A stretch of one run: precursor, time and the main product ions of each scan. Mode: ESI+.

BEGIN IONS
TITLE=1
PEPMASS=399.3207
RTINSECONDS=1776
193.1919 9
199.1006 10
205.1531 9
219.1277 11
255.1804 22
273.1751 11
287.1853 12
299.1260 61
353.3007 100
381.3036 69
END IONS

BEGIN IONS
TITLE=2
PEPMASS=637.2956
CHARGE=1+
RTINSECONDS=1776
147.1146 2
219.1708 2
220.1741 2
239.0430 2
337.0186 10
393.0804 18
469.1052 5
525.1704 42
581.2335 100
637.2947 23
END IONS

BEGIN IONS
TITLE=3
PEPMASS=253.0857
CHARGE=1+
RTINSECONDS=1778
95.0844 19
108.9250 100
109.0996 14
116.9664 69
132.9609 25
138.9908 16
168.9814 62
195.0329 45
229.9201 94
239.9158 19
END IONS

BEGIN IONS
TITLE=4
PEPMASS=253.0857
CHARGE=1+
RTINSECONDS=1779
59.0858 26
137.1042 5
177.0076 5
189.1409 4
192.9261 34
194.9883 100
207.1348 9
210.9467 58
217.1626 10
235.1107 70
END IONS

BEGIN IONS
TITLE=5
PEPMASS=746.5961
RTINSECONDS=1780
184.0448 100
185.0995 3
463.3183 4
547.4697 6
605.6326 16
661.1720 3
686.4679 7
688.4468 3
728.4480 17
729.6304 10
END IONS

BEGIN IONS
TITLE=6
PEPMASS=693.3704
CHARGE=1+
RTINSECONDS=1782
117.0895 6
121.0325 2
124.8491 2
124.9994 2
173.1515 7
184.0706 100
185.0755 6
199.1291 4
283.2604 5
633.3013 11
END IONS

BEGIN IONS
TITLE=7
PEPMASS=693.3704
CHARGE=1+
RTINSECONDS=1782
184.0350 61
595.5038 25
633.3106 100
635.3569 25
649.3776 24
651.1008 20
657.4770 15
674.6341 21
675.4191 35
676.4754 33
END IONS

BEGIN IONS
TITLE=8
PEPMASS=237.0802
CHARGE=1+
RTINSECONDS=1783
116.9666 79
134.9768 10
152.9871 3
159.0127 1
195.0334 100
227.9221 2
237.0782 12
END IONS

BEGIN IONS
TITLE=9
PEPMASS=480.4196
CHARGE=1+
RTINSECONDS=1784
104.1054 9
133.0840 100
177.1096 22
239.1453 28
308.3266 88
326.3370 36
339.2835 12
406.3031 10
439.1415 14
462.3274 15
END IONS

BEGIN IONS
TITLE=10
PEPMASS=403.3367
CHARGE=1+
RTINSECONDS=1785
95.0843 18
101.0582 10
109.0998 11
283.2573 12
284.2618 30
312.2932 45
363.8945 10
363.9561 11
367.3200 10
385.3310 100
END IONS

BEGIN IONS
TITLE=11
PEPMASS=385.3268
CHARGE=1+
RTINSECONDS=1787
101.0727 5
163.0721 16
249.2594 3
267.1719 4
285.3569 5
324.3295 100
325.3086 6
337.3785 14
367.2626 36
368.3285 3
END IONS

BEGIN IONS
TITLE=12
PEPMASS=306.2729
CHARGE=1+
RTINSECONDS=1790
168.9891 8
200.9943 10
223.1721 9
246.1457 15
260.1160 14
265.1071 47
278.2928 21
278.9731 12
288.1863 100
289.2746 23
END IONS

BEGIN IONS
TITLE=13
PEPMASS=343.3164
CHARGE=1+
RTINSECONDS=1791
93.0421 46
97.0888 59
111.0420 84
125.0757 63
139.1107 54
153.1655 50
181.1879 53
251.2422 73
269.1641 63
325.2204 100
END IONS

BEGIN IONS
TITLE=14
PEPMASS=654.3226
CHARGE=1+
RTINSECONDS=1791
133.0820 12
142.9275 11
204.2469 11
311.2896 100
369.1792 16
370.1748 17
494.6708 11
577.2267 11
598.2072 41
637.2963 31
END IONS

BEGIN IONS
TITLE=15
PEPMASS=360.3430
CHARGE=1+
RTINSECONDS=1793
91.0531 67
119.0840 75
229.9204 25
231.9184 11
240.2648 14
268.2959 100
269.9628 14
319.8535 8
320.8497 76
330.8452 16
END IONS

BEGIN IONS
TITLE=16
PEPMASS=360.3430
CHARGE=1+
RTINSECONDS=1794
193.1457 2
217.2068 3
240.2648 3
300.0655 2
300.9292 3
314.2230 2
324.1449 3
342.2894 17
343.2573 100
344.1659 3
END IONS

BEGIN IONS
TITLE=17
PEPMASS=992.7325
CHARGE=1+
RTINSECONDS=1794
97.0997 12
117.0896 19
131.0683 6
133.0840 100
177.1094 23
179.0792 5
240.7360 5
373.8377 5
615.0807 5
755.9247 5
END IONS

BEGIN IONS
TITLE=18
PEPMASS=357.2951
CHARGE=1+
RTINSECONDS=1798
115.0374 38
227.9219 17
237.9175 5
267.9639 36
276.8106 4
287.0029 7
311.3076 5
316.8535 100
317.8566 5
326.8483 22
END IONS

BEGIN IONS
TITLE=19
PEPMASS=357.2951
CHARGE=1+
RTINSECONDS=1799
113.1410 7
115.0545 29
133.0883 18
227.1094 15
245.1534 100
250.1956 9
265.1905 5
269.1559 7
339.1682 18
340.2099 15
END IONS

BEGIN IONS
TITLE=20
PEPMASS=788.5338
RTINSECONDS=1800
184.0686 47
558.2910 13
603.5911 100
646.4178 12
711.6321 13
729.6121 12
732.4810 12
769.9033 14
770.7384 26
771.5519 17
END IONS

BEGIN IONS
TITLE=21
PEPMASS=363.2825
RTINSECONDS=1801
95.0845 4
109.0998 3
149.0210 34
149.1050 5
212.0760 3
251.0424 5
271.9593 5
322.8478 12
345.3217 26
363.2845 100
END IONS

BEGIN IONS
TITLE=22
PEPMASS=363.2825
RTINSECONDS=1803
99.0632 21
149.0132 19
195.1780 3
247.0654 100
265.1993 15
307.1889 6
319.2514 4
327.2744 3
345.3209 26
346.3060 6
END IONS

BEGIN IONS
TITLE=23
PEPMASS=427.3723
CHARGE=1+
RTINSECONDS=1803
101.0583 49
111.0424 100
129.0527 65
147.0627 5
195.1029 3
240.1484 3
246.9510 3
269.2065 5
363.2808 8
367.2841 6
END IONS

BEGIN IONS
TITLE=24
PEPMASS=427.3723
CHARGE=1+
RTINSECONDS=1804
111.0481 2
128.9815 16
251.2038 2
269.1532 100
287.1390 26
367.1779 5
368.3925 3
371.2336 2
409.2872 9
410.2142 6
END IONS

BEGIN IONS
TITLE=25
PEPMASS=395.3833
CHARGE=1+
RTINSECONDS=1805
95.0843 44
97.1000 52
109.0997 100
111.1154 57
123.1152 69
125.1307 25
137.1306 48
151.1460 59
165.1614 22
191.1764 23
END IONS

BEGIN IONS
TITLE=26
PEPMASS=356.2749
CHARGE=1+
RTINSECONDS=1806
227.9218 13
237.9172 3
267.9640 36
286.0054 8
287.0053 3
298.8415 3
310.3064 6
311.3098 9
316.8536 100
326.8493 19
END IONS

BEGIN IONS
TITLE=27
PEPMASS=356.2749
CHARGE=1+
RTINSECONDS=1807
175.1519 15
249.2339 100
265.1444 41
266.2276 14
296.2464 16
296.9919 14
311.3363 37
312.1369 31
338.3819 79
339.2846 76
END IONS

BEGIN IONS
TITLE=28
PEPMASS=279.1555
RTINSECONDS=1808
95.0838 18
109.0999 21
123.1148 15
135.1147 11
149.0211 100
179.0338 15
243.2069 13
255.9100 16
261.2176 21
261.2542 31
END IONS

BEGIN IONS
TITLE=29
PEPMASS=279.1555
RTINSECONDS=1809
137.1340 6
149.0095 29
167.0546 18
191.2028 5
205.0862 100
219.1978 16
221.1890 10
233.2084 5
237.0886 6
261.1573 64
END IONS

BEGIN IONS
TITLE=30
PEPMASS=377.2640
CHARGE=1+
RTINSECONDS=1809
95.0846 14
117.0067 12
117.0295 18
135.1131 15
147.0189 20
149.0212 100
222.1381 10
267.9213 12
321.0232 60
END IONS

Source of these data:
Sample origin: Homo sapiens
Instrument: LTQ Orbitrap Velos
Extract: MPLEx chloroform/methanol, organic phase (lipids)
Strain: Calu-3
Treatment: mock infection
Material: cultured lung cells, lipid extract
Method: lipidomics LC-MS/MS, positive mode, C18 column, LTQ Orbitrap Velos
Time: 12 h
Title: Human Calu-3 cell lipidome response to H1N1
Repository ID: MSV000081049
